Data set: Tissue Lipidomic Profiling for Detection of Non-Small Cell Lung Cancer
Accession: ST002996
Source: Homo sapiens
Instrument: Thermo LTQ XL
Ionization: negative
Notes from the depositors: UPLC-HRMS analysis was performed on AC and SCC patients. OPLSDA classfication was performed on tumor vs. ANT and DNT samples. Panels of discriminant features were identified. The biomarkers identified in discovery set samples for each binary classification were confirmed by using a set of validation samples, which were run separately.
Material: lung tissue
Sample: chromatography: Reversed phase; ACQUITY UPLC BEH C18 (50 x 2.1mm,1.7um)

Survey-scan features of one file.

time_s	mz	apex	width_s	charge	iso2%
815	750.5841	1.1e5	8	-	-
815	165.0394	1.0e5	6	-	-
815	600.4988	7.4e4	27	-	-
815	849.6504	7.3e4	27	-	-
815	772.5487	7.3e4	30	-	-
815	697.4804	6.6e4	20	-	-
815	636.5926	6.3e4	8	-	-
815	961.0302	6.2e4	17	-	-
815	132.8662	6.0e4	13	-	-
815	632.5983	6.0e4	10	-	-
815	119.0064	5.9e4	95	-	-
815	116.0336	5.8e4	10	-	-
817	751.5467	5.1e5	39	-	-
817	838.5588	5.0e5	41	-	-
817	1176.1782	1.3e5	19	-	-
817	795.5732	1.3e5	39	-	-
817	701.5336	1.3e5	38	-	-
817	223.0273	1.2e5	9	-	-
817	699.5876	9.8e4	12	-	-
817	672.5691	9.3e4	9	-	-
817	313.0777	8.0e4	7	-	-
817	239.0587	7.2e4	9	-	-
817	666.0575	4.9e4	14	-	-
817	152.0086	3.8e4	6	-	-
818	890.6921	1.5e5	9	1	-
818	1178.1763	1.0e5	20	-	-
818	648.4679	9.2e4	37	-	-
818	757.6221	7.5e4	15	-	-
818	1025.1610	7.5e4	25	-	-
818	1104.0613	7.2e4	43	2	-
818	662.6082	6.3e4	14	-	-
818	848.6477	5.7e4	10	-	-
818	148.0137	4.3e4	12	-	-
819	730.5736	4.3e5	12	1	-
819	708.6151	3.7e5	20	-	-
819	1034.7351	2.9e5	9	1	25
819	868.6865	2.5e5	9	1	-
819	960.0259	1.8e5	32	2	-
819	770.4530	1.1e5	20	-	-
819	777.6045	6.8e4	9	-	-
819	468.1349	6.0e4	13	-	-
819	163.0023	4.2e4	8	-	-
820	856.6654	2.5e5	13	-	-
820	790.9744	2.3e5	8	2	-
820	786.5993	9.6e4	6	-	-
820	131.2016	5.2e4	7	-	-
821	910.6585	3.5e5	6	1	-
821	624.5927	2.0e5	9	1	-
821	744.6090	9.5e4	10	-	-
821	171.0185	4.6e4	17	-	-
822	835.6406	1.8e5	15	-	-
822	139.0055	1.6e5	46	-	-
822	796.6276	7.1e4	6	-	-
822	176.9928	4.9e4	6	-	-
824	888.6683	4.3e5	12	1	-
824	647.4645	2.0e5	46	-	-
825	700.5273	4.0e5	38	-	-
825	914.6848	2.5e5	15	1	-
825	702.6384	1.3e5	10	-	-
825	671.4648	1.0e5	41	-	-
825	925.7072	9.4e4	12	-	-
825	761.5153	8.6e4	25	-	-
825	953.6906	7.2e4	6	-	-
825	157.0492	5.9e4	17	-	-
825	481.3313	5.9e4	8	-	-
825	812.6169	5.6e4	9	-	-
826	862.6552	2.2e5	10	-	-
826	938.6838	1.8e5	7	-	-
826	696.6319	1.7e5	7	-	-
826	1027.1604	8.9e4	20	-	-
826	146.0443	6.6e4	9	-	-
827	736.6448	2.7e5	12	1	-
827	173.1558	1.7e5	10	-	-
827	724.4987	1.4e5	44	-	-
827	162.9811	7.2e4	8	-	-
827	902.6991	7.1e4	13	-	-
827	180.0300	6.5e4	18	-	-
827	142.0494	5.6e4	52	-	-
827	157.0855	5.2e4	10	-	-
828	731.6282	2.1e5	9	1	-
828	774.5261	1.8e5	15	-	-
828	214.9239	1.6e5	9	-	-
828	784.6130	1.6e5	16	1	-
828	1184.3019	1.5e5	13	2	-
828	940.6978	1.1e5	14	-	-
828	215.1748	9.6e4	9	-	-
828	724.6431	4.5e4	9	-	-
829	849.6603	4.1e5	19	1	41
829	620.5972	3.4e5	8	1	-
829	726.5433	1.9e5	35	-	-
829	903.7162	1.6e5	10	1	-
829	1081.7461	1.2e5	9	1	-
829	1157.1681	1.1e5	12	-	-
829	1026.1616	1.0e5	19	-	-
829	732.5812	9.6e4	7	-	-
829	674.4835	8.8e4	45	-	-
829	173.4066	8.4e4	9	-	-
829	1000.7357	8.2e4	13	-	-
829	901.6999	7.6e4	37	-	-
830	786.6232	3.0e5	10	1	-
830	1055.7298	1.8e5	8	1	-
830	826.6758	1.2e5	7	1	-
830	975.6588	1.0e5	16	-	-
830	735.6251	8.1e4	12	-	-
830	1026.7513	7.6e4	9	-	-
830	171.0649	6.8e4	16	-	-
830	201.9882	4.4e4	61	-	-
832	698.6287	5.0e5	9	1	14
832	766.6168	1.7e5	10	1	-
832	699.4966	1.7e5	51	-	-
832	764.6395	9.7e4	9	-	-
832	1189.7633	8.4e4	13	-	-
832	764.6004	7.3e4	9	-	-
832	179.0547	4.4e4	19	-	-
833	723.4936	2.0e5	56	-	-
833	112.9818	1.6e5	14	-	-
833	796.6240	9.1e4	10	-	-
833	863.6587	8.8e4	13	-	-
833	221.1536	8.0e4	7	-	-
833	222.0147	6.7e4	150	-	-
833	775.9503	6.5e4	32	-	-
833	458.4206	6.2e4	20	-	-
833	830.6536	5.3e4	8	-	-
834	850.6291	3.2e5	9	1	-
834	696.6108	2.6e5	15	-	-
834	882.7031	2.4e5	8	1	-
834	728.6396	1.5e5	19	-	-
834	959.0180	7.0e4	12	-	-
834	609.5564	6.4e4	21	-	-
835	855.6571	3.1e5	19	-	-
835	852.6473	2.2e5	8	1	-
835	820.6190	1.1e5	6	-	-
835	949.7083	7.4e4	9	-	-
835	996.6673	4.8e4	8	-	-
835	135.0185	4.6e4	7	-	-
836	810.6809	2.4e5	5	1	-
836	1031.7303	1.9e5	9	1	-
836	1194.8060	1.0e5	6	1	-
836	898.6508	9.5e4	17	-	-
836	690.6380	9.0e4	8	1	-
836	695.4640	5.8e4	9	-	-
836	956.7046	5.5e4	8	-	-
836	725.5085	4.8e4	19	-	-
837	848.6564	2.9e5	8	-	-
837	847.6615	2.8e5	9	-	-
837	675.4951	6.6e4	36	-	-
837	481.3314	6.2e4	23	-	-
837	960.5280	6.2e4	13	-	-
839	701.5093	1.6e5	75	-	-
839	847.6195	4.9e4	9	-	-
840	981.7152	1.1e5	11	1	-
840	864.7130	8.2e4	9	-	-
840	955.7007	7.4e4	12	-	-
840	722.6277	4.8e4	12	-	-
841	774.6224	3.1e5	13	1	-
841	697.6441	6.3e4	8	-	-
841	851.6659	5.0e4	25	-	-
841	958.7249	4.2e4	7	-	-
841	649.6329	3.6e4	7	-	-
842	1033.7464	2.0e5	22	-	-
842	950.7221	1.4e5	21	1	-
842	723.6250	9.6e4	15	-	-
842	738.6599	9.3e4	7	-	-
842	897.7411	9.2e4	7	-	-
842	1106.0752	6.4e4	35	-	-
842	146.0443	5.8e4	34	-	-
842	182.0176	4.1e4	10	-	-
843	900.7050	3.9e5	16	1	-
843	1007.7310	2.7e5	12	1	-
843	941.6953	1.0e5	14	1	-
843	702.6173	9.6e4	8	-	-
843	702.5142	7.9e4	63	-	-
843	895.6233	6.4e4	32	-	-
843	813.6865	4.9e4	12	-	-
843	738.6139	4.3e4	9	-	-
843	207.9750	3.8e4	152	-	-
843	152.0087	3.3e4	8	-	-
844	712.6461	5.2e5	11	1	17
844	780.6316	2.6e5	13	1	-
844	732.5769	3.7e4	13	-	-
844	234.0146	3.7e4	14	-	-
844	709.6436	3.6e4	7	-	-
846	697.6094	5.2e5	13	1	9
846	924.7118	3.6e5	9	1	38
846	848.6739	2.9e5	7	-	-
846	634.6127	1.1e5	11	-	-
846	1105.5728	9.5e4	36	-	-
846	660.5881	5.6e4	13	-	-
846	794.5988	5.5e4	5	-	-
846	132.8663	4.4e4	42	-	-
846	860.6557	4.0e4	7	-	-
846	163.0499	3.8e4	8	-	-
846	295.2270	3.8e4	25	-	-
846	752.6402	3.6e4	8	-	-
847	784.6214	5.0e5	13	1	-
847	778.6169	3.5e5	12	1	-
847	976.7358	1.6e5	12	1	-
847	737.6092	1.6e5	15	-	-
847	1002.7516	1.4e5	9	1	-
847	1057.7460	1.3e5	10	1	-
